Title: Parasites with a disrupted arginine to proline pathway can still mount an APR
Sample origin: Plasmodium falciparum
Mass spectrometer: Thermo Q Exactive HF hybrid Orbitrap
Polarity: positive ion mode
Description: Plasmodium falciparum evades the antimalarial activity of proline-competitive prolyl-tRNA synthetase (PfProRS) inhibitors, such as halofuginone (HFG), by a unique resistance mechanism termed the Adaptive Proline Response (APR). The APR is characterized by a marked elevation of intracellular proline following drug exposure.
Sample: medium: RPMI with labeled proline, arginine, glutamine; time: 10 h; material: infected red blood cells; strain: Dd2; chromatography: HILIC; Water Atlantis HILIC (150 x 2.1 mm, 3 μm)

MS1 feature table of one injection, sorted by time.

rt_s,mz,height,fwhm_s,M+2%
574,131.089,3.3e6,1,-
574,219.141,3.5e5,5,-
575,170.098,1.2e6,2,-
575,100.075,3.1e6,4,-
575,175.119,3.0e6,1,-
575,185.068,7.1e5,6,-
575,521.234,4.5e5,3,-
575,255.144,3.5e5,4,-
575,359.163,3.0e6,4,-
575,118.086,2.3e6,3,-
575,527.251,1.6e6,3,-
575,337.181,4.2e5,4,-
575,331.164,3.9e5,4,-
575,207.050,3.6e5,4,-
576,175.119,3.4e6,2,-
576,125.986,2.6e6,2,-
576,231.065,1.5e6,6,-
576,331.146,6.7e5,6,-
576,101.107,5.4e5,5,-
576,309.165,1.2e6,6,-
576,74.096,1.8e6,2,-
576,192.080,3.9e5,5,-
577,115.087,1.8e6,4,-
578,71.062,4.8e5,3,-
578,191.076,3.2e6,1,-
578,131.090,3.1e6,1,-
578,187.225,1.2e6,1,-
578,125.986,3.1e6,2,-
578,117.087,3.0e6,3,-
578,131.089,2.7e6,2,-
579,170.098,6.5e5,3,-
579,129.102,2.1e6,2,-
579,191.076,2.0e6,2,-
579,187.225,1.3e6,3,-
579,118.065,6.4e5,5,-
579,125.986,2.9e6,3,-
579,118.086,2.0e6,3,-
579,229.154,1.4e6,5,-
579,117.074,9.0e5,2,-
579,203.150,5.4e5,6,-
